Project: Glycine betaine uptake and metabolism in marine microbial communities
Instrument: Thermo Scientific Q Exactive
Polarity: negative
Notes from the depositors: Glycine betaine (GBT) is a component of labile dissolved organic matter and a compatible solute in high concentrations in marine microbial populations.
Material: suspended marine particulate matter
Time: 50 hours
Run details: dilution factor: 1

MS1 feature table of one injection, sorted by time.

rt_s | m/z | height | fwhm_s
251 | 61.002 | 4.7e5 | 16
251 | 61.010 | 2.3e5 | 8
251 | 129.091 | 1.3e5 | 24
251 | 123.901 | 1.2e5 | 16
251 | 99.925 | 1.0e5 | 10
252 | 112.998 | 1.3e5 | 7
253 | 61.017 | 5.6e5 | 9
255 | 154.087 | 1.4e5 | 14
256 | 114.935 | 5.7e5 | 28
256 | 60.957 | 3.5e5 | 47
256 | 61.027 | 2.8e5 | 26
256 | 60.975 | 1.5e5 | 6
259 | 103.039 | 1.1e5 | 13
260 | 96.056 | 2.8e5 | 14
260 | 95.024 | 2.0e5 | 33
260 | 100.039 | 1.3e5 | 31
261 | 171.067 | 4.7e5 | 10
261 | 163.062 | 4.6e5 | 7
261 | 133.051 | 4.3e5 | 11
261 | 134.035 | 4.0e5 | 10
261 | 157.051 | 4.0e5 | 9
261 | 147.067 | 3.3e5 | 8
261 | 124.051 | 2.4e5 | 7
261 | 162.067 | 2.4e5 | 10
261 | 110.035 | 2.1e5 | 34
261 | 144.056 | 2.1e5 | 11
261 | 175.062 | 2.1e5 | 7
261 | 90.009 | 2.0e5 | 6
261 | 149.046 | 1.4e5 | 7
261 | 92.049 | 1.1e5 | 10
262 | 120.056 | 6.7e5 | 7
262 | 145.051 | 6.5e5 | 7
262 | 121.051 | 6.0e5 | 8
262 | 105.045 | 5.4e5 | 9
262 | 92.024 | 5.1e5 | 8
262 | 130.040 | 5.0e5 | 12
262 | 118.040 | 4.9e5 | 11
262 | 131.035 | 4.6e5 | 11
262 | 136.051 | 4.3e5 | 10
262 | 186.078 | 3.9e5 | 7
262 | 159.067 | 3.8e5 | 10
262 | 68.013 | 3.3e5 | 37
262 | 122.035 | 2.5e5 | 7
262 | 138.066 | 2.3e5 | 22
262 | 173.082 | 2.1e5 | 11
262 | 134.071 | 1.3e5 | 6
262 | 111.019 | 1.2e5 | 22
262 | 97.040 | 1.2e5 | 6
263 | 148.051 | 3.5e5 | 10
263 | 189.078 | 2.1e5 | 14
263 | 177.077 | 1.8e5 | 12
265 | 115.039 | 2.7e5 | 39
266 | 215.074 | 2.3e5 | 48
266 | 227.202 | 1.5e5 | 6
267 | 227.994 | 2.1e5 | 45
267 | 161.913 | 1.8e5 | 10
269 | 65.013 | 4.5e5 | 17
269 | 95.979 | 1.5e5 | 19
269 | 239.140 | 1.4e5 | 6
269 | 560.876 | 1.2e5 | 28
270 | 61.005 | 2.6e5 | 17
273 | 92.049 | 1.3e5 | 8
275 | 129.091 | 1.1e5 | 8
276 | 133.051 | 2.1e5 | 6
276 | 159.067 | 2.0e5 | 9
276 | 227.201 | 1.2e5 | 5
277 | 90.970 | 8.8e4 | 13
278 | 60.870 | 6.4e5 | 4
279 | 61.017 | 6.5e5 | 8
279 | 60.957 | 3.3e5 | 20
280 | 61.027 | 3.6e5 | 22
280 | 60.980 | 2.5e5 | 14
281 | 61.002 | 3.9e5 | 12
282 | 100.039 | 1.3e5 | 24
282 | 129.091 | 1.1e5 | 7
284 | 61.037 | 1.7e5 | 22
284 | 123.901 | 1.3e5 | 22
285 | 171.067 | 6.4e5 | 3
285 | 130.040 | 5.0e5 | 7
285 | 105.045 | 4.7e5 | 7
285 | 131.035 | 4.2e5 | 3
285 | 157.051 | 3.8e5 | 8
285 | 118.040 | 3.8e5 | 7
285 | 227.987 | 2.1e5 | 26
285 | 146.071 | 2.0e5 | 6
286 | 227.202 | 1.4e5 | 15
286 | 131.070 | 8.3e4 | 10
287 | 154.087 | 1.3e5 | 17
287 | 194.075 | 1.1e5 | 8
288 | 150.066 | 3.1e5 | 5
288 | 68.013 | 2.6e5 | 22
288 | 99.019 | 2.0e5 | 12
289 | 82.040 | 6.7e5 | 4
289 | 123.055 | 4.5e5 | 8
289 | 65.013 | 4.2e5 | 10
289 | 81.045 | 3.0e5 | 6
289 | 186.078 | 2.8e5 | 9
289 | 162.066 | 2.4e5 | 7
289 | 138.066 | 2.2e5 | 24
289 | 173.082 | 2.0e5 | 14
289 | 177.077 | 1.9e5 | 10
291 | 162.959 | 2.4e5 | 103
292 | 87.019 | 1.0e5 | 9
293 | 61.998 | 2.0e5 | 6
293 | 166.957 | 1.4e5 | 14
294 | 239.140 | 1.1e5 | 10
294 | 180.957 | 8.6e4 | 7
294 | 141.001 | 7.7e4 | 8
295 | 131.035 | 2.9e5 | 5
295 | 228.932 | 2.1e5 | 41
295 | 560.876 | 1.7e5 | 19
295 | 107.024 | 1.4e5 | 9
295 | 122.966 | 1.3e5 | 17
296 | 92.049 | 1.6e5 | 9
296 | 95.979 | 1.3e5 | 8
296 | 137.940 | 9.2e4 | 8
297 | 74.990 | 2.4e5 | 18
297 | 164.035 | 2.2e5 | 31
298 | 226.054 | 3.4e5 | 71
298 | 311.169 | 1.4e5 | 24
302 | 60.978 | 2.8e5 | 15
302 | 194.905 | 2.0e5 | 58
302 | 118.040 | 1.7e5 | 5
303 | 227.202 | 1.3e5 | 11
304 | 131.070 | 1.4e5 | 6
305 | 61.010 | 1.9e5 | 21
306 | 117.928 | 2.3e5 | 50
306 | 90.970 | 1.5e5 | 18
307 | 60.870 | 5.2e5 | 5
307 | 157.012 | 1.3e5 | 13
308 | 180.093 | 3.9e5 | 36
309 | 111.055 | 2.5e5 | 15
310 | 138.066 | 2.2e5 | 7
310 | 65.997 | 1.9e5 | 7
310 | 102.055 | 1.7e5 | 32
310 | 112.985 | 1.1e5 | 7
311 | 92.024 | 4.9e5 | 7
311 | 163.062 | 4.5e5 | 7
311 | 82.029 | 4.1e5 | 20
311 | 121.051 | 4.0e5 | 8
311 | 133.051 | 3.8e5 | 9
311 | 136.051 | 3.8e5 | 7
311 | 68.013 | 3.5e5 | 7
311 | 124.051 | 3.2e5 | 12
311 | 147.067 | 2.9e5 | 13
311 | 186.078 | 2.8e5 | 26
311 | 159.067 | 2.7e5 | 13
311 | 110.035 | 2.6e5 | 5
311 | 95.024 | 2.4e5 | 23
311 | 175.062 | 2.1e5 | 8
311 | 99.019 | 1.2e5 | 6
311 | 294.904 | 1.1e5 | 13
312 | 123.901 | 1.9e5 | 45
312 | 239.140 | 1.3e5 | 11
314 | 261.096 | 3.8e5 | 31
316 | 130.040 | 3.3e5 | 10
316 | 157.051 | 2.8e5 | 11
316 | 134.035 | 2.6e5 | 29
316 | 118.040 | 2.6e5 | 14
316 | 131.035 | 2.4e5 | 9
316 | 214.081 | 2.2e5 | 36
316 | 135.097 | 1.2e5 | 10
316 | 95.979 | 1.2e5 | 6
317 | 60.973 | 1.9e5 | 8
318 | 114.935 | 5.3e5 | 8
318 | 178.080 | 2.3e5 | 32
318 | 87.008 | 1.5e5 | 8
319 | 65.013 | 1.9e5 | 7
319 | 146.024 | 9.8e4 | 7
323 | 193.050 | 2.0e5 | 150
323 | 135.043 | 1.3e5 | 11
324 | 122.035 | 1.7e5 | 8
325 | 65.013 | 3.2e5 | 10
325 | 163.062 | 3.1e5 | 9
325 | 110.035 | 2.4e5 | 5
325 | 186.078 | 2.3e5 | 7
325 | 124.051 | 1.4e5 | 8
325 | 177.077 | 9.2e4 | 7
326 | 80.011 | 2.3e5 | 69
326 | 61.010 | 1.5e5 | 5
327 | 60.957 | 2.7e5 | 9
327 | 61.009 | 1.8e5 | 6
328 | 60.967 | 6.2e5 | 7
328 | 68.013 | 2.6e5 | 32
328 | 65.997 | 2.0e5 | 8
329 | 61.003 | 3.2e5 | 11
329 | 60.978 | 2.4e5 | 22
329 | 87.019 | 1.1e5 | 7
330 | 199.037 | 1.4e5 | 17
330 | 90.970 | 1.2e5 | 7
333 | 135.944 | 4.2e5 | 14
333 | 87.008 | 1.6e5 | 7
333 | 154.087 | 9.9e4 | 7
334 | 137.044 | 2.5e5 | 25
335 | 239.140 | 1.1e5 | 17
337 | 60.870 | 6.9e5 | 21
337 | 115.039 | 1.3e5 | 41
339 | 114.935 | 6.3e5 | 22
339 | 227.982 | 2.3e5 | 36
339 | 227.201 | 1.6e5 | 36
340 | 107.024 | 1.9e5 | 9
342 | 61.037 | 1.7e5 | 8
342 | 96.056 | 1.5e5 | 7
343 | 89.023 | 7.0e5 | 44
344 | 114.935 | 6.1e5 | 4
345 | 114.019 | 1.9e5 | 17
345 | 102.055 | 1.1e5 | 22
345 | 560.877 | 1.1e5 | 10
347 | 114.935 | 5.9e5 | 4
348 | 172.007 | 6.9e5 | 16
348 | 129.091 | 1.7e5 | 23
350 | 87.008 | 1.2e5 | 14
351 | 111.055 | 2.8e5 | 13
351 | 154.087 | 1.3e5 | 19
352 | 82.040 | 6.7e5 | 6
352 | 91.029 | 6.0e5 | 7
352 | 92.024 | 5.2e5 | 6
352 | 84.008 | 2.7e5 | 62
352 | 110.035 | 2.5e5 | 9
352 | 210.059 | 2.1e5 | 13
352 | 100.039 | 1.9e5 | 10
352 | 96.008 | 1.7e5 | 12
353 | 120.056 | 5.5e5 | 14
353 | 157.051 | 4.2e5 | 15
353 | 118.040 | 3.8e5 | 10
353 | 177.077 | 2.1e5 | 10
353 | 172.062 | 1.6e5 | 6
353 | 135.066 | 1.2e5 | 16
354 | 61.037 | 1.5e5 | 8
355 | 165.019 | 3.0e5 | 64
355 | 74.993 | 1.3e5 | 15
356 | 63.999 | 1.7e5 | 11
356 | 72.008 | 1.6e5 | 8
356 | 560.876 | 1.4e5 | 20
357 | 114.935 | 4.9e5 | 4
357 | 112.998 | 1.3e5 | 35
358 | 61.027 | 3.3e5 | 61
358 | 111.019 | 2.3e5 | 29
358 | 61.999 | 1.9e5 | 6
358 | 166.957 | 1.3e5 | 6
359 | 239.140 | 1.2e5 | 12
360 | 121.051 | 5.5e5 | 11
360 | 105.045 | 5.2e5 | 4
360 | 148.051 | 4.9e5 | 16
360 | 136.051 | 4.6e5 | 15
360 | 133.051 | 4.5e5 | 14
360 | 81.045 | 4.1e5 | 4
360 | 150.066 | 3.8e5 | 3
360 | 111.055 | 3.7e5 | 5
360 | 95.024 | 2.8e5 | 17
361 | 114.935 | 6.2e5 | 11
361 | 61.010 | 1.5e5 | 7
362 | 311.169 | 1.4e5 | 11
363 | 194.905 | 1.7e5 | 12
363 | 117.018 | 9.7e4 | 6
364 | 60.973 | 1.8e5 | 6
365 | 154.087 | 1.5e5 | 14
366 | 145.051 | 6.9e5 | 5
366 | 65.013 | 6.1e5 | 7
366 | 82.029 | 5.4e5 | 8
366 | 68.013 | 3.9e5 | 19
366 | 131.035 | 3.0e5 | 6
366 | 150.067 | 2.7e5 | 5
366 | 124.051 | 2.2e5 | 12
366 | 173.046 | 1.5e5 | 10
366 | 177.078 | 1.4e5 | 10
367 | 173.082 | 1.5e5 | 10
368 | 121.051 | 4.9e5 | 6
368 | 92.024 | 4.8e5 | 5
368 | 159.067 | 3.4e5 | 6
368 | 186.078 | 3.4e5 | 6
368 | 138.066 | 1.8e5 | 10
370 | 61.036 | 3.3e5 | 72
370 | 74.023 | 1.5e5 | 6
370 | 137.940 | 1.4e5 | 8
371 | 114.935 | 5.7e5 | 5
372 | 336.328 | 1.0e5 | 7
374 | 120.056 | 5.0e5 | 4
374 | 105.045 | 4.7e5 | 4
374 | 131.035 | 4.4e5 | 5
374 | 171.067 | 3.9e5 | 16
374 | 130.040 | 3.8e5 | 5
374 | 118.040 | 3.5e5 | 9
374 | 162.067 | 1.9e5 | 9
374 | 74.993 | 1.6e5 | 11
374 | 149.046 | 1.0e5 | 9
375 | 199.170 | 3.7e5 | 29
375 | 61.027 | 3.3e5 | 44
377 | 60.957 | 3.1e5 | 26
377 | 146.024 | 1.2e5 | 10
378 | 114.935 | 6.8e5 | 9
379 | 68.013 | 6.7e5 | 3
379 | 111.055 | 6.1e5 | 6
379 | 163.062 | 6.1e5 | 7
379 | 123.055 | 4.7e5 | 4
379 | 81.045 | 4.7e5 | 6
379 | 134.035 | 4.5e5 | 4
379 | 133.051 | 4.5e5 | 5
379 | 110.035 | 4.4e5 | 8
379 | 118.040 | 3.6e5 | 3
379 | 99.019 | 3.0e5 | 8
379 | 100.039 | 2.0e5 | 12
379 | 239.140 | 1.6e5 | 30
380 | 227.201 | 1.4e5 | 11
381 | 92.049 | 1.5e5 | 45
383 | 61.005 | 2.1e5 | 10
384 | 61.998 | 2.3e5 | 9
388 | 60.870 | 6.2e5 | 13
388 | 163.062 | 4.1e5 | 4
388 | 92.024 | 3.6e5 | 6
388 | 150.066 | 2.2e5 | 6
388 | 311.169 | 1.8e5 | 24
388 | 124.051 | 1.6e5 | 6
388 | 122.035 | 1.5e5 | 4
389 | 120.056 | 6.4e5 | 5
389 | 145.051 | 5.6e5 | 6
389 | 171.067 | 4.7e5 | 5
389 | 131.035 | 4.6e5 | 5
389 | 118.040 | 4.3e5 | 4
389 | 130.040 | 4.1e5 | 5
389 | 157.051 | 3.7e5 | 6
389 | 186.078 | 3.7e5 | 4
389 | 133.051 | 3.4e5 | 6
389 | 136.051 | 2.9e5 | 5
389 | 159.067 | 2.6e5 | 6
389 | 147.067 | 2.5e5 | 7
389 | 146.071 | 1.9e5 | 7
389 | 173.083 | 1.8e5 | 6
389 | 177.077 | 1.4e5 | 6
389 | 141.001 | 1.0e5 | 6
390 | 122.966 | 1.9e5 | 58
390 | 102.055 | 1.4e5 | 17
391 | 188.939 | 1.9e5 | 30
393 | 60.967 | 5.8e5 | 9
393 | 114.935 | 5.7e5 | 7
394 | 126.997 | 1.5e5 | 5
394 | 227.201 | 1.4e5 | 25
394 | 154.087 | 1.4e5 | 21
394 | 325.185 | 1.2e5 | 7
394 | 105.935 | 1.2e5 | 10
394 | 112.985 | 8.6e4 | 7
396 | 61.017 | 6.6e5 | 27
396 | 114.935 | 5.1e5 | 10
396 | 76.969 | 2.6e5 | 10
396 | 164.035 | 1.1e5 | 14
397 | 137.939 | 1.2e5 | 8
397 | 87.008 | 9.9e4 | 7
397 | 115.039 | 9.4e4 | 8
398 | 164.071 | 2.6e5 | 13
400 | 92.024 | 5.6e5 | 5
400 | 60.870 | 5.3e5 | 7
400 | 112.998 | 1.6e5 | 11
400 | 252.938 | 1.6e5 | 31
400 | 97.040 | 1.4e5 | 27
400 | 180.957 | 1.4e5 | 6
401 | 126.997 | 2.8e5 | 8
401 | 61.005 | 1.9e5 | 5
401 | 63.999 | 1.5e5 | 7
402 | 60.967 | 6.2e5 | 9
402 | 237.124 | 5.4e5 | 171
402 | 65.997 | 1.9e5 | 9
403 | 60.870 | 5.7e5 | 8
403 | 239.140 | 1.2e5 | 5
403 | 137.939 | 1.0e5 | 8
404 | 61.009 | 1.3e5 | 8
404 | 202.073 | 1.0e5 | 6
405 | 60.947 | 4.6e5 | 54
407 | 123.901 | 1.3e5 | 26
408 | 79.956 | 1.9e5 | 31
409 | 136.051 | 2.9e5 | 18
409 | 124.051 | 2.2e5 | 18
409 | 138.066 | 1.8e5 | 19
410 | 146.972 | 2.2e5 | 37
411 | 120.056 | 7.0e5 | 8
411 | 118.040 | 6.5e5 | 8
411 | 130.040 | 6.2e5 | 7
411 | 105.045 | 6.0e5 | 7
411 | 121.051 | 5.7e5 | 8
411 | 171.067 | 5.2e5 | 8
411 | 133.051 | 5.1e5 | 7
411 | 157.051 | 5.0e5 | 7
411 | 159.067 | 4.5e5 | 8
411 | 126.986 | 4.4e5 | 32
411 | 163.062 | 4.3e5 | 7
411 | 148.051 | 4.1e5 | 8
411 | 186.078 | 3.9e5 | 9
411 | 134.035 | 3.7e5 | 17
411 | 147.067 | 3.5e5 | 13
411 | 198.078 | 3.4e5 | 14
411 | 177.078 | 2.4e5 | 11
411 | 96.056 | 2.3e5 | 29
411 | 173.082 | 1.9e5 | 23
411 | 122.035 | 1.9e5 | 35
411 | 162.067 | 1.7e5 | 13
411 | 311.169 | 1.5e5 | 9
412 | 125.990 | 1.0e5 | 12
413 | 72.008 | 1.5e5 | 11
413 | 89.023 | 1.1e5 | 12
414 | 87.008 | 1.1e5 | 18
415 | 92.049 | 1.8e5 | 5
